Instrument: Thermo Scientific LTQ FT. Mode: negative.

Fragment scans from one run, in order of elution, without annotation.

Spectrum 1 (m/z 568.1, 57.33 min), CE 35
206.9; 18
304.0; 22
322.7; 3
347.9; 100
348.9; 5
500.8; 14
506.2; 4
508.8; 4
521.4; 4
522.4; 5
524.4; 4

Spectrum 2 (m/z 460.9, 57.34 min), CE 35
161.0; 4
218.9; 10
402.8; 100
403.8; 16
413.9; 9
416.0; 4

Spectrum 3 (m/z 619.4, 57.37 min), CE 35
207.1; 14
284.9; 24
314.2; 11
350.5; 15
352.2; 11
353.2; 12
396.9; 20
401.3; 15
443.0; 10
444.0; 10
462.9; 52
463.8; 32
464.9; 41
477.2; 12
483.0; 23
483.8; 19
550.1; 78
550.8; 56
551.6; 79
552.7; 41
555.5; 14
562.5; 31
571.7; 40
573.2; 62
573.9; 100
574.9; 47
581.3; 16
601.2; 14

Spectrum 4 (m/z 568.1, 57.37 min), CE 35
207.0; 18
218.8; 6
304.1; 11
322.8; 4
324.8; 3
347.8; 100
349.0; 5
484.1; 3
500.8; 13
506.2; 9
508.4; 3
520.2; 5
521.0; 5
521.8; 6
522.7; 3
524.6; 3

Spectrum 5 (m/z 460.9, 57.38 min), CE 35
161.0; 6
218.9; 10
402.8; 100
403.9; 14
413.9; 4
414.8; 5
415.9; 5

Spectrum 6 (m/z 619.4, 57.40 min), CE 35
245.4; 9
306.0; 17
353.1; 14
354.9; 15
361.2; 7
365.3; 11
397.7; 12
462.9; 19
463.9; 11
464.8; 29
469.0; 7
476.1; 11
481.8; 11
484.0; 7
499.2; 7
505.9; 9
531.9; 9
534.1; 11
548.6; 8
549.6; 47
550.8; 100
551.7; 61
552.8; 25
555.2; 6
572.4; 46
573.9; 80
600.6; 9
601.3; 10

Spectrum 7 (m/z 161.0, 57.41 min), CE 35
58.8; 2
81.0; 2
84.8; 2
101.0; 2
116.1; 2
116.9; 10
124.9; 34
131.0; 2
133.1; 3
141.9; 2
161.0; 100

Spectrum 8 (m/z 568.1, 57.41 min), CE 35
207.0; 13
218.9; 3
303.9; 20
347.9; 100
348.8; 5
498.7; 5
499.5; 3
500.6; 17
506.2; 7
508.6; 5
510.9; 4
521.7; 6

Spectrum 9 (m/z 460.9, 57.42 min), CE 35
160.9; 5
218.9; 11
402.8; 100
403.9; 16
413.9; 8
414.7; 5
415.7; 5
416.6; 3

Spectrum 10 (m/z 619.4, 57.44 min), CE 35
308.7; 9
345.0; 9
353.1; 21
354.9; 20
378.7; 9
395.3; 14
456.9; 7
463.7; 13
464.8; 29
482.4; 18
483.1; 10
483.8; 13
491.0; 9
529.2; 7
545.8; 17
549.7; 48
550.7; 100
551.7; 50
552.9; 31
571.4; 7
572.9; 45
574.0; 77
575.1; 14
576.3; 18
579.7; 12
583.4; 7
600.1; 9
601.4; 15

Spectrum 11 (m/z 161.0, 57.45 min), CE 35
70.8; 2
112.7; 6
115.9; 3
124.9; 46
125.8; 3
134.1; 2
142.9; 5
161.0; 100

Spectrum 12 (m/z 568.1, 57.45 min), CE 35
207.1; 19
219.0; 3
304.1; 22
347.8; 100
348.9; 3
498.4; 3
499.0; 6
500.6; 13
506.2; 12
521.0; 5
521.9; 6
522.7; 3

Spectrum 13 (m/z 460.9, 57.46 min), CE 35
218.9; 13
392.9; 4
402.8; 100
403.9; 16
413.9; 6
414.9; 7
415.8; 7
416.7; 3

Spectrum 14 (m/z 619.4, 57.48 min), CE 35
219.1; 8
269.1; 10
353.0; 16
354.9; 9
365.4; 9
392.4; 10
397.3; 14
400.1; 12
400.9; 13
415.7; 8
462.7; 16
464.4; 26
465.1; 25
466.6; 15
483.0; 8
500.8; 8
523.9; 13
528.7; 9
530.1; 9
549.3; 32
550.5; 100
551.7; 44
552.7; 44
562.8; 9
572.1; 47
573.3; 52
574.1; 43
595.3; 10

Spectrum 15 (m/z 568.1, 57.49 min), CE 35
207.0; 18
218.9; 4
304.2; 21
322.9; 3
347.9; 100
498.8; 5
500.6; 19
506.1; 6
508.2; 3
511.1; 3
521.6; 5
522.5; 3

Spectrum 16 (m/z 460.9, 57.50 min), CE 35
161.0; 4
218.9; 9
392.9; 3
402.8; 100
403.9; 9
413.8; 8
414.7; 5
415.8; 3

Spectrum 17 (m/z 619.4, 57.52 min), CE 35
286.9; 6
348.8; 9
350.3; 13
354.5; 9
372.9; 6
392.6; 8
416.0; 9
442.7; 8
462.8; 15
464.8; 43
475.5; 11
481.7; 8
483.4; 9
502.2; 7
506.2; 14
512.8; 6
534.1; 11
549.9; 56
550.7; 67
551.6; 33
552.6; 37
572.8; 38
573.7; 100
581.6; 9
592.6; 11
594.2; 10
599.3; 21
601.4; 12

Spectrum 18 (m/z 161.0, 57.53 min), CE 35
87.0; 4
89.1; 2
113.1; 3
116.9; 7
125.0; 63
130.0; 4
131.0; 5
143.1; 7
160.9; 100

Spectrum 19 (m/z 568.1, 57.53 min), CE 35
207.0; 18
304.1; 20
322.9; 4
325.1; 3
347.8; 100
432.7; 4
498.9; 4
500.7; 10
506.2; 16
508.9; 3
521.7; 10
522.8; 4
524.8; 4

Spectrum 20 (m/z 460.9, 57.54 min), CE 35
160.9; 5
218.9; 13
402.8; 100
403.9; 9
413.8; 6
414.7; 6
415.8; 5
416.7; 3

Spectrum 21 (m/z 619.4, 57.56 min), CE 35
333.1; 13
348.8; 12
350.3; 18
353.1; 16
365.1; 10
389.2; 8
415.9; 15
442.8; 8
462.1; 12
464.6; 67
475.4; 13
484.1; 9
491.4; 24
517.0; 9
527.7; 15
530.0; 13
550.1; 72
550.9; 74
552.1; 85
558.2; 18
560.0; 21
561.1; 15
571.9; 39
572.8; 54
573.7; 100
574.4; 36
599.1; 21
619.1; 17

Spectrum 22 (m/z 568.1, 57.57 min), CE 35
207.0; 24
304.1; 16
347.3; 11
347.9; 100
348.9; 3
432.8; 4
498.8; 3
500.6; 18
506.2; 12
521.0; 5
521.8; 5
522.8; 7
524.6; 4

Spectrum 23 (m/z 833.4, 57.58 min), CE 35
589.9; 13
599.3; 100
600.4; 26
695.6; 4
772.6; 5
773.3; 4
785.5; 4
786.7; 16
787.6; 5

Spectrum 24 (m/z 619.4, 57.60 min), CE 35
255.1; 7
353.0; 28
355.8; 8
363.3; 8
392.3; 10
442.9; 15
462.8; 11
464.8; 43
466.0; 11
483.9; 24
484.8; 13
497.3; 7
541.2; 11
549.7; 28
550.8; 100
551.8; 46
552.8; 32
560.2; 10
571.6; 23
572.6; 61
573.8; 64
574.9; 38
576.7; 19
590.8; 10
599.3; 17
601.2; 8
605.4; 8
617.3; 12

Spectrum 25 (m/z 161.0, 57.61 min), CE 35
100.8; 2
115.0; 4
116.1; 2
117.1; 2
124.9; 66
125.9; 9
130.8; 7
160.9; 100

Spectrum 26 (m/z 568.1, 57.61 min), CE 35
207.1; 15
218.8; 4
304.1; 20
347.9; 100
348.8; 4
500.8; 14
505.1; 4
506.4; 6
508.8; 4
520.9; 5

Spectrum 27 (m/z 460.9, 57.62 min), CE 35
160.9; 4
218.9; 11
392.9; 4
402.7; 100
403.7; 17
413.9; 8
415.8; 5
416.7; 3

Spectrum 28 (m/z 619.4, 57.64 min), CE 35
219.9; 9
220.9; 9
255.2; 9
353.0; 10
355.1; 15
376.8; 8
427.4; 10
462.9; 23
464.8; 24
466.7; 9
475.7; 7
482.5; 11
483.9; 23
484.9; 10
499.0; 9
549.6; 10
550.7; 100
551.8; 20
552.8; 17
561.3; 8
572.1; 35
573.2; 57
573.9; 65
574.9; 7
575.9; 10
599.0; 7
600.4; 9
617.8; 8

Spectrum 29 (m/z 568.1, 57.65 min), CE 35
207.1; 22
219.0; 3
304.0; 11
325.0; 3
347.9; 100
348.8; 4
500.2; 4
500.8; 11
506.2; 10
509.0; 4
521.7; 9
522.8; 5
524.7; 5

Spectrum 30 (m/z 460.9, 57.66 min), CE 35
160.9; 3
219.0; 10
392.8; 5
402.8; 100
403.9; 19
414.0; 4
414.7; 4
415.8; 5

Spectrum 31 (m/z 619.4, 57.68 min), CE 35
220.1; 9
303.3; 8
350.2; 8
352.2; 10
353.0; 31
362.8; 14
383.2; 10
464.2; 13
464.9; 56
465.9; 17
466.7; 14
482.5; 19
483.9; 14
497.6; 10
530.8; 9
532.9; 10
533.5; 8
549.7; 25
550.6; 100
551.8; 78
552.9; 32
562.6; 9
568.3; 11
571.7; 10
572.8; 45
574.0; 46
574.8; 12
576.6; 8

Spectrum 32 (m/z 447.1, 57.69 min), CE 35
149.0; 23
158.9; 15
178.9; 6
207.0; 3
223.0; 4
240.9; 5
262.2; 6
304.8; 11
306.9; 7
347.1; 17
348.2; 6
355.9; 5
377.8; 6
378.8; 16
379.9; 18
387.7; 3
389.0; 5
389.9; 3
391.0; 3
400.9; 11
402.0; 100
403.1; 5
403.9; 6
417.2; 47
418.1; 5
431.2; 4
432.0; 12
447.1; 31

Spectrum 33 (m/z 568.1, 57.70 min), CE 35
207.0; 14
304.0; 15
347.8; 100
500.8; 14
506.2; 6
521.7; 4
522.8; 3

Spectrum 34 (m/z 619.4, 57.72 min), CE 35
270.7; 8
273.2; 9
316.0; 12
355.1; 7
360.3; 9
376.9; 7
397.1; 9
401.8; 12
415.9; 11
442.4; 13
462.7; 23
464.7; 30
481.7; 15
482.6; 8
483.6; 29
529.9; 21
532.8; 10
549.7; 19
550.8; 100
551.9; 63
552.7; 38
559.8; 8
571.9; 26
573.1; 43
573.8; 64
574.7; 19
589.2; 7
600.9; 7

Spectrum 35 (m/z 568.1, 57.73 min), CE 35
207.1; 20
219.0; 3
304.1; 15
347.8; 100
348.9; 5
432.6; 5
499.9; 5
500.9; 12
506.3; 6
508.1; 5
520.9; 5
521.9; 10
524.9; 3

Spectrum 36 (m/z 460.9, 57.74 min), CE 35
160.9; 8
218.8; 15
402.7; 100
403.8; 15
413.9; 7
414.8; 4
415.7; 4
416.6; 3

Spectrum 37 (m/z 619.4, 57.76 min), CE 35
290.2; 8
306.2; 8
353.2; 17
354.1; 8
355.0; 25
397.1; 8
399.3; 7
432.5; 14
434.0; 9
464.6; 49
467.0; 11
484.0; 9
534.9; 12
549.9; 43
550.7; 100
551.5; 48
552.5; 45
559.3; 12
562.7; 11
571.0; 14
572.0; 22
572.8; 23
573.8; 77
574.6; 13
575.6; 23
586.1; 8
600.8; 20
601.6; 17

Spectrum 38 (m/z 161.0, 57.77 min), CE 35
87.2; 3
99.1; 3
113.2; 4
125.0; 65
126.1; 18
160.9; 100

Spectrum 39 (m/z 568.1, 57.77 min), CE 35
207.1; 17
218.9; 4
304.1; 16
324.9; 4
347.8; 100
500.6; 15
506.1; 7
508.7; 5
520.4; 4
521.2; 3
522.1; 3

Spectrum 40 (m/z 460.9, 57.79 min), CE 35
219.0; 8
392.9; 3
402.8; 100
403.8; 15
413.8; 3
414.6; 6
415.7; 4

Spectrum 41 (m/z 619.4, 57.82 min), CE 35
219.1; 12
225.1; 10
255.2; 8
271.8; 7
287.1; 8
350.3; 16
352.9; 10
354.8; 11
374.8; 9
462.9; 29
464.7; 27
466.6; 9
482.8; 25
484.9; 14
544.9; 7
549.2; 12
549.9; 19
550.7; 56
551.7; 47
552.8; 13
559.0; 9
559.7; 7
572.4; 15
573.9; 100
574.8; 33
576.4; 7
600.4; 9
606.0; 12

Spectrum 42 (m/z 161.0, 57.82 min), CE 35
72.8; 5
89.3; 3
91.0; 4
101.1; 3
113.0; 9
116.3; 4
124.9; 73
125.8; 9
127.1; 4
130.9; 10
142.9; 7
161.0; 100

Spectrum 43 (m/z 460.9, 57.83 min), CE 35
160.9; 4
218.9; 10
402.8; 100
403.9; 12
414.0; 4
414.8; 5
416.0; 5
416.9; 4

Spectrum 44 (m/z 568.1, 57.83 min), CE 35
207.0; 22
219.1; 4
304.0; 11
347.8; 100
348.7; 5
430.9; 3
498.8; 5
500.0; 3
500.8; 6
506.1; 7
511.0; 6
520.2; 6
521.2; 4
522.0; 5

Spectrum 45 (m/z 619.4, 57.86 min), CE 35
219.1; 11
220.9; 7
350.3; 6
353.0; 20
354.1; 7
355.2; 7
363.1; 8
376.8; 9
401.8; 13
440.7; 6
442.7; 8
462.7; 20
464.7; 48
467.0; 7
483.9; 6
508.2; 10
520.7; 6
528.1; 9
539.2; 8
550.7; 100
551.6; 31
552.9; 18
570.2; 7
572.1; 29
573.1; 45
574.1; 66
574.8; 8
601.5; 17

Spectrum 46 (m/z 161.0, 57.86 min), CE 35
88.8; 4
97.1; 2
99.2; 2
116.9; 7
125.0; 51
131.0; 5
142.9; 3
161.0; 100

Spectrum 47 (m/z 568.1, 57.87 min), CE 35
206.9; 22
304.0; 19
347.8; 100
416.6; 3
498.8; 5
500.2; 6
500.9; 11
506.2; 8
508.1; 3
521.0; 3
521.9; 7
524.7; 4

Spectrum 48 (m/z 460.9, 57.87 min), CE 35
160.9; 4
219.0; 10
393.0; 4
402.8; 100
403.9; 15
413.9; 7
414.7; 4
415.8; 7
416.6; 4

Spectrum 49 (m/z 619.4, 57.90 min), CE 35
201.9; 6
340.2; 6
350.2; 23
352.0; 7
353.0; 8
353.8; 7
375.1; 8
375.9; 13
399.5; 12
449.4; 11
463.2; 12
464.8; 18
481.0; 7
484.0; 10
534.0; 14
549.8; 27
550.8; 71
551.8; 78
552.7; 29
560.4; 10
571.9; 31
572.8; 45
573.9; 100
574.9; 20
591.9; 7
600.0; 6
600.7; 11
617.4; 10

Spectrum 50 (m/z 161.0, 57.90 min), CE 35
85.0; 5
113.0; 12
115.0; 3
117.0; 4
118.1; 2
124.3; 5
125.0; 26
127.2; 2
130.9; 12
142.9; 4
144.0; 2
160.9; 100

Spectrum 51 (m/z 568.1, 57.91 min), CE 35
207.1; 27
304.2; 19
324.7; 5
347.9; 100
349.0; 4
430.7; 3
432.9; 4
498.6; 4
500.6; 14
506.1; 11
520.5; 6
521.4; 6
524.8; 4
